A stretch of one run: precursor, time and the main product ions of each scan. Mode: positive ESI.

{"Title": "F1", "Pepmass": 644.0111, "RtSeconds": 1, "moz": [186.963, 209.979, 266.941, 287.944, 300.150, 373.962, 455.986, 477.989, 518.021, 562.004, 582.015, 602.017, 603.028, 644.011], "height": [9, 8, 5, 5, 6, 6, 6, 9, 12, 13, 20, 73, 17, 100]}

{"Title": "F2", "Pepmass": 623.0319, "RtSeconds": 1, "moz": [289.942, 331.953, 351.961, 353.954, 393.970, 413.977, 415.972, 455.987, 457.982, 475.994, 477.990, 478.993, 540.006, 541.010, 558.016, 623.032], "height": [6, 11, 7, 4, 20, 13, 13, 19, 5, 21, 35, 4, 100, 12, 30, 97]}

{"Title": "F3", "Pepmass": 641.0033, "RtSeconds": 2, "moz": [125.993, 338.002, 374.920, 518.003, 602.022, 603.022, 641.005], "height": [9, 8, 8, 9, 100, 24, 13]}

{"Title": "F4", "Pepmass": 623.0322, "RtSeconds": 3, "moz": [289.943, 331.954, 351.960, 353.954, 393.970, 413.976, 415.973, 455.987, 457.983, 475.995, 477.989, 540.005, 541.008, 558.016, 623.032], "height": [6, 10, 7, 4, 17, 12, 13, 17, 4, 19, 34, 94, 10, 31, 100]}

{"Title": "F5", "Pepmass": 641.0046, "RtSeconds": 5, "moz": [518.005, 540.014, 602.026, 603.025, 640.997], "height": [8, 9, 100, 13, 11]}

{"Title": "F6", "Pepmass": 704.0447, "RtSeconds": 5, "moz": [602.023, 622.017, 644.014, 645.014, 685.977], "height": [12, 6, 100, 16, 5]}

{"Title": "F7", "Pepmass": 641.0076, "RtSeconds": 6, "moz": [390.817, 521.995, 540.006, 582.015, 602.026, 603.035, 641.002], "height": [6, 7, 9, 13, 100, 8, 19]}

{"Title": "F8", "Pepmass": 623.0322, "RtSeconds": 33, "moz": [269.938, 289.944, 331.955, 351.961, 353.955, 393.970, 395.968, 413.977, 415.973, 455.987, 457.983, 475.994, 477.989, 540.007, 541.009, 558.017, 559.018, 623.032], "height": [4, 8, 11, 8, 5, 23, 5, 13, 14, 19, 6, 20, 41, 100, 11, 34, 4, 99]}

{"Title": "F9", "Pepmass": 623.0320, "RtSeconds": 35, "moz": [287.946, 289.942, 329.958, 331.954, 351.960, 393.970, 413.977, 415.973, 455.988, 457.983, 475.994, 477.989, 478.989, 540.007, 541.009, 558.018, 623.033], "height": [4, 5, 4, 9, 8, 21, 12, 11, 15, 5, 21, 38, 4, 97, 11, 30, 100]}

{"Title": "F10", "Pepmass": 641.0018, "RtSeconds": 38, "moz": [540.006, 602.023, 603.027, 630.965, 641.003], "height": [12, 100, 13, 7, 12]}

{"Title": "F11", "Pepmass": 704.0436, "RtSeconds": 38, "moz": [582.021, 602.025, 622.015, 644.013, 645.015, 646.009, 665.972, 685.972], "height": [5, 22, 5, 100, 8, 6, 6, 8]}

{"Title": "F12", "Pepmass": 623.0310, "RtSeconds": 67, "moz": [269.937, 287.947, 289.944, 290.928, 331.954, 351.960, 393.971, 395.964, 413.977, 415.972, 455.988, 457.984, 475.994, 477.990, 540.007, 541.009, 558.016, 623.033], "height": [4, 5, 6, 4, 11, 8, 21, 5, 15, 15, 18, 6, 21, 40, 92, 12, 33, 100]}

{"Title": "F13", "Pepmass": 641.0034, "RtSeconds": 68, "moz": [405.009, 518.048, 538.016, 582.019, 602.022, 603.042], "height": [10, 10, 9, 14, 100, 14]}

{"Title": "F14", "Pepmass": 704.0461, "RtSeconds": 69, "moz": [327.020, 582.027, 602.019, 603.021, 622.017, 637.966, 644.010, 644.995, 645.035, 677.978, 685.962], "height": [4, 7, 17, 5, 5, 5, 100, 5, 15, 4, 8]}

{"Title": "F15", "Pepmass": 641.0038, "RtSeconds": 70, "moz": [286.998, 366.239, 540.006, 562.010, 581.994, 602.023, 603.039, 604.059], "height": [7, 7, 9, 7, 8, 100, 12, 6]}

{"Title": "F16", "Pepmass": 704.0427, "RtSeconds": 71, "moz": [602.016, 639.974, 644.009, 645.013, 677.994], "height": [31, 8, 100, 15, 6]}

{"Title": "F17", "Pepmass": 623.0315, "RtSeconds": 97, "moz": [287.947, 289.942, 331.953, 333.948, 351.959, 393.970, 395.965, 413.977, 415.971, 455.988, 457.979, 475.994, 477.988, 478.991, 540.005, 541.008, 558.016, 623.031], "height": [4, 6, 10, 4, 9, 21, 5, 13, 13, 18, 6, 20, 37, 4, 97, 10, 32, 100]}

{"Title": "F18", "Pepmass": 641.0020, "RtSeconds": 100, "moz": [175.032, 518.001, 540.002, 602.030, 603.043, 604.043], "height": [9, 17, 11, 100, 10, 10]}

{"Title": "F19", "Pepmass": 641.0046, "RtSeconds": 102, "moz": [458.009, 518.013, 538.012, 540.003, 582.037, 602.021, 603.027, 641.000], "height": [8, 14, 8, 10, 21, 100, 24, 22]}

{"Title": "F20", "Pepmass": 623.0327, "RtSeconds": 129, "moz": [269.936, 289.944, 331.954, 351.960, 353.955, 393.970, 413.977, 415.973, 455.987, 457.982, 475.994, 477.989, 478.988, 540.006, 541.009, 558.016, 623.032], "height": [4, 6, 12, 8, 5, 19, 14, 13, 18, 7, 20, 36, 4, 97, 11, 32, 100]}

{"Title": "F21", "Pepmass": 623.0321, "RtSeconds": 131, "moz": [289.943, 291.938, 329.958, 331.953, 351.959, 353.956, 393.971, 413.977, 415.973, 455.987, 457.986, 475.993, 477.990, 478.987, 540.006, 541.010, 558.019, 623.032], "height": [6, 5, 4, 10, 8, 5, 21, 15, 11, 16, 5, 20, 36, 5, 92, 10, 31, 100]}

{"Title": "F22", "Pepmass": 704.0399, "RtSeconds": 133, "moz": [570.671, 582.018, 602.022, 622.036, 631.987, 637.993, 644.013, 645.008, 679.982], "height": [4, 8, 37, 5, 5, 5, 100, 21, 4]}

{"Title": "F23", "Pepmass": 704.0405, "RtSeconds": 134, "moz": [490.934, 602.025, 644.013, 645.005, 646.014, 685.984], "height": [4, 16, 100, 8, 7, 4]}

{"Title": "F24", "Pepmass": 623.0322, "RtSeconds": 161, "moz": [287.948, 289.944, 331.953, 351.960, 353.955, 393.970, 395.967, 413.977, 415.973, 455.988, 457.983, 475.993, 477.990, 478.988, 540.006, 541.008, 558.018, 623.032], "height": [4, 7, 12, 7, 5, 18, 5, 14, 13, 20, 6, 21, 38, 5, 100, 11, 32, 95]}

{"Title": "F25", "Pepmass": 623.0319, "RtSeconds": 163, "moz": [289.944, 290.928, 331.954, 351.960, 373.964, 393.971, 413.976, 415.972, 455.987, 457.984, 475.994, 477.989, 478.988, 540.006, 541.006, 558.016, 623.032], "height": [6, 5, 9, 8, 4, 22, 15, 14, 19, 5, 21, 37, 4, 100, 11, 33, 96]}

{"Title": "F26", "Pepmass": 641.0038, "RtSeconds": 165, "moz": [267.997, 340.002, 582.023, 602.020, 603.025, 637.967], "height": [6, 6, 6, 100, 12, 6]}

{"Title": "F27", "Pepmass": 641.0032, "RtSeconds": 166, "moz": [515.806, 582.020, 602.020, 603.043, 641.008], "height": [8, 29, 100, 9, 19]}

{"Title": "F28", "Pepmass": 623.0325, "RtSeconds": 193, "moz": [289.945, 331.955, 351.960, 353.956, 393.971, 413.977, 415.973, 455.987, 457.982, 475.994, 477.989, 478.990, 540.006, 541.008, 558.016, 623.032], "height": [5, 9, 6, 4, 18, 12, 12, 17, 5, 20, 33, 4, 95, 12, 29, 100]}

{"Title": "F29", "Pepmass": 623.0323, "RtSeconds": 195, "moz": [289.943, 291.938, 331.955, 351.959, 353.956, 393.971, 395.966, 413.978, 415.973, 455.986, 457.983, 475.993, 477.991, 478.990, 540.007, 541.011, 558.017, 623.033], "height": [6, 4, 11, 8, 4, 21, 4, 12, 14, 19, 6, 22, 34, 5, 91, 11, 31, 100]}

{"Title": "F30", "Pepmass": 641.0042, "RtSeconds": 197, "moz": [282.994, 539.996, 541.999, 602.022, 603.032, 604.036, 631.028, 641.006], "height": [7, 14, 7, 100, 11, 11, 8, 8]}

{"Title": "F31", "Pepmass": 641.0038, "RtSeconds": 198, "moz": [286.935, 540.014, 562.020, 582.026, 602.023, 603.056, 622.034, 637.971, 640.995], "height": [6, 11, 6, 16, 100, 12, 9, 9, 9]}

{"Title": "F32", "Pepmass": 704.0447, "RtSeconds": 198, "moz": [528.884, 579.997, 582.014, 590.731, 599.939, 602.026, 644.011, 645.003], "height": [6, 7, 6, 5, 7, 13, 100, 12]}

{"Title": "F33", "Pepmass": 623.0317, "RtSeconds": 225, "moz": [289.944, 331.954, 351.960, 353.956, 373.964, 393.971, 413.977, 415.973, 455.988, 457.983, 475.994, 477.989, 478.990, 540.006, 541.010, 558.017, 623.032], "height": [6, 8, 9, 4, 5, 19, 12, 14, 16, 6, 19, 33, 4, 94, 12, 31, 100]}

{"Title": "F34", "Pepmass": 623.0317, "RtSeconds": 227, "moz": [287.949, 289.943, 331.955, 351.962, 353.956, 393.971, 413.977, 415.973, 455.988, 457.984, 475.993, 477.989, 540.006, 541.009, 558.018, 623.033], "height": [4, 5, 11, 8, 4, 22, 13, 11, 21, 4, 19, 38, 100, 12, 30, 93]}

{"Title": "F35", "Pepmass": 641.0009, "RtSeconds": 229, "moz": [542.245, 602.021, 603.022, 641.004], "height": [10, 100, 12, 14]}

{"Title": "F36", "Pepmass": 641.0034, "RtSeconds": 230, "moz": [428.024, 521.986, 540.007, 550.772, 582.015, 602.024, 603.027, 622.023, 638.189], "height": [15, 15, 27, 14, 20, 100, 26, 18, 25]}

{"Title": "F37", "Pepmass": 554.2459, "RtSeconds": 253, "moz": [148.004, 208.068, 378.245, 395.255, 413.267, 484.250, 500.208, 502.258, 516.184, 518.231, 519.230, 520.270, 534.198, 536.234, 537.238, 538.230, 538.280, 554.246], "height": [4, 1, 1, 1, 1, 2, 2, 2, 1, 3, 1, 2, 1, 14, 3, 2, 1, 100]}

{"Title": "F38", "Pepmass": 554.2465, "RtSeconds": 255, "moz": [97.994, 148.003, 246.999, 293.140, 339.295, 374.142, 413.269, 476.330, 500.226, 502.255, 516.191, 518.233, 519.227, 536.229, 537.244, 554.246], "height": [4, 6, 3, 3, 3, 4, 3, 4, 4, 5, 5, 12, 7, 20, 6, 100]}

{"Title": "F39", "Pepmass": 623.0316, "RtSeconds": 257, "moz": [289.944, 329.959, 331.953, 333.948, 351.960, 353.956, 393.970, 395.968, 413.977, 415.973, 455.988, 457.981, 475.992, 477.989, 540.006, 541.009, 558.016, 623.031], "height": [7, 5, 12, 6, 9, 5, 24, 4, 15, 14, 21, 8, 23, 40, 100, 13, 35, 98]}

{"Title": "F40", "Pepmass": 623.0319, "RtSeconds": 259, "moz": [287.947, 289.944, 291.939, 331.953, 351.960, 353.954, 393.971, 413.976, 415.972, 455.988, 457.982, 475.993, 477.989, 478.987, 540.006, 541.008, 558.015, 623.031], "height": [4, 6, 4, 9, 8, 4, 21, 12, 15, 21, 7, 24, 38, 4, 93, 10, 32, 100]}

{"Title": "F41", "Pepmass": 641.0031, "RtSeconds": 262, "moz": [234.048, 522.250, 537.150, 602.028, 603.024], "height": [19, 20, 13, 100, 21]}

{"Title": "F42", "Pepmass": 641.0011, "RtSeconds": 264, "moz": [291.094, 332.172, 475.006, 602.019, 603.043, 614.750, 622.022, 640.998], "height": [9, 9, 9, 100, 15, 9, 14, 13]}

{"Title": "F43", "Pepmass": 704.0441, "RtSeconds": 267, "moz": [602.025, 640.994, 644.011, 645.011], "height": [12, 6, 100, 24]}

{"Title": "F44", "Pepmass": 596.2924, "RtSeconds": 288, "moz": [151.986, 210.157, 434.983, 542.267, 560.273, 578.279, 580.283, 594.287, 596.296], "height": [7, 4, 4, 6, 5, 13, 6, 4, 100]}

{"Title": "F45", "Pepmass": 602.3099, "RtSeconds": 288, "moz": [215.143, 452.192, 599.303, 600.263, 600.296, 600.342, 602.307], "height": [5, 5, 5, 5, 8, 5, 100]}

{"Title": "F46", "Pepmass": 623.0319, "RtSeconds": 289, "moz": [287.946, 289.944, 331.954, 351.960, 353.956, 393.972, 395.965, 413.977, 415.972, 455.987, 457.982, 475.993, 477.990, 478.987, 540.006, 541.010, 558.017, 623.032], "height": [4, 7, 12, 9, 5, 24, 6, 17, 15, 21, 5, 26, 43, 5, 100, 14, 33, 98]}

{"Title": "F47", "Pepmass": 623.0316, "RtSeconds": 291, "moz": [287.947, 289.945, 329.957, 331.953, 351.959, 353.957, 393.970, 395.965, 413.979, 415.973, 455.987, 457.986, 475.992, 477.989, 540.006, 541.010, 558.016, 623.031], "height": [5, 7, 5, 13, 8, 6, 26, 5, 15, 17, 19, 7, 20, 37, 100, 11, 33, 93]}

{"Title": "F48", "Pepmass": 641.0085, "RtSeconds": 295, "moz": [113.967, 288.109, 438.486, 478.984, 602.024, 603.024, 622.017], "height": [11, 11, 13, 11, 100, 18, 12]}

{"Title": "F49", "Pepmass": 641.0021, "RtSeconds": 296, "moz": [323.914, 562.020, 602.021, 603.018], "height": [17, 17, 100, 24]}

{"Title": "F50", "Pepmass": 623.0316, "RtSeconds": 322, "moz": [289.942, 331.953, 351.961, 353.957, 373.964, 393.970, 395.966, 413.977, 415.973, 455.988, 457.986, 475.993, 477.989, 478.987, 540.006, 541.007, 558.016, 623.032], "height": [6, 11, 8, 5, 5, 23, 4, 12, 14, 17, 7, 23, 38, 5, 100, 10, 34, 96]}

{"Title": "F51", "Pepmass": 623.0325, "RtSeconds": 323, "moz": [289.944, 331.954, 333.949, 351.960, 352.945, 393.972, 395.966, 413.978, 415.973, 455.987, 457.983, 475.993, 477.989, 540.006, 541.009, 558.017, 623.032], "height": [5, 12, 4, 9, 4, 22, 4, 14, 15, 19, 8, 20, 37, 100, 10, 31, 90]}

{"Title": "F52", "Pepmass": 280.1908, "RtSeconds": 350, "moz": [109.103, 150.091, 195.087, 224.129, 225.130, 226.135, 280.190], "height": [8, 7, 5, 100, 15, 4, 47]}

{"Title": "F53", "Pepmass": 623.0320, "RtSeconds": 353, "moz": [269.937, 289.944, 311.948, 331.952, 333.948, 351.960, 393.970, 413.976, 415.973, 455.987, 457.983, 475.994, 477.990, 478.984, 540.006, 541.008, 558.017, 623.032], "height": [5, 6, 5, 10, 5, 7, 23, 14, 14, 21, 6, 22, 39, 5, 100, 11, 35, 97]}

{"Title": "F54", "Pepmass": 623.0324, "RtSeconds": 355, "moz": [289.944, 329.959, 331.953, 351.960, 353.956, 393.971, 413.977, 415.973, 455.988, 457.983, 475.994, 477.988, 478.984, 540.006, 541.007, 558.018, 559.021, 623.032], "height": [7, 5, 11, 8, 7, 27, 15, 15, 19, 8, 24, 37, 5, 100, 11, 38, 5, 100]}

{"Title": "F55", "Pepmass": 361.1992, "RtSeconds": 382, "moz": [123.104, 176.055, 193.145, 237.094, 358.362, 359.233, 361.195], "height": [6, 5, 6, 5, 17, 7, 100]}

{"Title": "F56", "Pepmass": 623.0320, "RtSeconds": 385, "moz": [287.949, 289.943, 291.941, 331.953, 351.959, 353.957, 393.971, 413.978, 415.971, 455.987, 457.986, 475.995, 477.989, 540.007, 541.010, 558.017, 559.019, 623.032], "height": [5, 7, 5, 9, 8, 5, 22, 14, 13, 19, 6, 19, 39, 100, 9, 34, 6, 87]}

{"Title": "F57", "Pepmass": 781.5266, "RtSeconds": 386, "moz": [133.085, 164.913, 184.073, 307.154, 517.321, 781.529], "height": [3, 2, 8, 3, 3, 100]}

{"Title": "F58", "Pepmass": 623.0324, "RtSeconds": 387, "moz": [269.938, 289.942, 291.936, 331.953, 351.959, 353.958, 393.971, 413.976, 415.973, 455.986, 457.987, 475.993, 477.989, 478.991, 540.006, 541.010, 558.017, 623.032], "height": [5, 6, 6, 12, 11, 5, 22, 15, 15, 19, 5, 26, 40, 5, 100, 11, 33, 92]}

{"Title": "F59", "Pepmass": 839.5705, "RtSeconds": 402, "moz": [184.074, 346.946, 839.573], "height": [18, 5, 100]}

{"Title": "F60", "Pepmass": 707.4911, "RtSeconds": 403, "moz": [133.084, 134.090, 184.074, 505.319, 707.493], "height": [1, 1, 3, 1, 100]}

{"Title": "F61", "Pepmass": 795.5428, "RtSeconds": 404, "moz": [184.075, 185.069, 213.917, 265.168, 364.023, 415.188, 711.943, 729.954, 791.593, 795.541], "height": [8, 4, 3, 3, 3, 5, 3, 3, 3, 100]}

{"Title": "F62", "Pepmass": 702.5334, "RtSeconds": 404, "moz": [117.089, 133.085, 134.088, 177.112, 184.073, 221.138, 283.175, 503.306, 504.309, 644.010, 702.531], "height": [4, 74, 8, 38, 100, 21, 17, 16, 12, 18, 11]}

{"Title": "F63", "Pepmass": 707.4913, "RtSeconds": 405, "moz": [133.085, 177.111, 184.073, 185.071, 186.074, 707.492], "height": [1, 1, 6, 1, 1, 100]}

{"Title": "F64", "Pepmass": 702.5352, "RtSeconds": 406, "moz": [98.981, 133.084, 134.089, 177.113, 184.073, 185.080, 198.860, 221.147, 240.240, 375.227, 385.187, 503.301, 512.322, 644.014], "height": [6, 44, 11, 15, 100, 6, 5, 9, 6, 5, 8, 15, 6, 16]}

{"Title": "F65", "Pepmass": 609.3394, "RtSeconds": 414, "moz": [159.042, 184.070, 326.033, 389.077, 607.336, 609.337], "height": [2, 3, 2, 2, 2, 100]}

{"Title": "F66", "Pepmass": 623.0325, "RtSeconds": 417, "moz": [287.945, 289.944, 329.956, 331.955, 351.960, 373.967, 393.971, 395.966, 413.976, 415.974, 455.988, 457.986, 475.993, 477.988, 540.006, 541.011, 558.016, 623.032], "height": [4, 7, 4, 11, 8, 5, 23, 5, 16, 16, 21, 5, 27, 43, 100, 12, 33, 95]}

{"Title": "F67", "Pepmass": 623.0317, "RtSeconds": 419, "moz": [287.947, 331.954, 333.950, 351.960, 353.956, 373.962, 393.970, 413.978, 415.971, 455.988, 457.983, 475.992, 477.990, 478.984, 540.006, 541.009, 558.016, 623.032], "height": [5, 11, 5, 9, 5, 5, 23, 15, 11, 19, 6, 23, 36, 4, 100, 10, 32, 98]}

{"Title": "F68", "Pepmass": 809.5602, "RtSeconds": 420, "moz": [118.093, 141.956, 173.039, 184.074, 185.075, 343.239, 806.437, 809.558], "height": [5, 6, 4, 35, 5, 4, 4, 100]}

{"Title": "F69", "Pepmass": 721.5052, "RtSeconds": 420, "moz": [184.074, 211.018, 355.264, 622.028, 721.507], "height": [5, 1, 1, 2, 100]}

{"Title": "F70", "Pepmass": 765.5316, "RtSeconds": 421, "moz": [133.085, 184.072, 186.076, 481.210, 765.531], "height": [4, 29, 5, 2, 100]}

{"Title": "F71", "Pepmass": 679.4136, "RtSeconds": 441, "moz": [115.962, 147.122, 184.074, 267.125, 504.333, 509.298, 679.418], "height": [2, 2, 4, 2, 2, 2, 100]}

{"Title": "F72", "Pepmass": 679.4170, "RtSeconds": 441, "moz": [145.115, 161.098, 184.074, 193.085, 323.187, 366.220, 504.303, 679.420], "height": [3, 3, 12, 3, 4, 3, 3, 100]}

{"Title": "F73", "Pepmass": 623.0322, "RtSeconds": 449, "moz": [289.945, 291.938, 331.953, 351.960, 353.955, 393.972, 413.978, 415.974, 455.989, 457.986, 475.994, 477.990, 478.991, 540.007, 541.009, 558.018, 559.022, 623.033], "height": [7, 5, 15, 9, 6, 25, 14, 15, 20, 5, 28, 38, 6, 100, 14, 34, 5, 90]}

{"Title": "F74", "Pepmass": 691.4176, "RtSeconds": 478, "moz": [164.082, 184.072, 211.055, 242.849, 359.245, 365.652, 435.259, 689.516, 691.418], "height": [5, 7, 5, 5, 5, 5, 5, 10, 100]}

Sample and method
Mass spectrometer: maXis
Run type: blank
Method: positive ESI, C18, maXis qTOF
Dataset: BileAcid - AnimalExtracts 88 positive
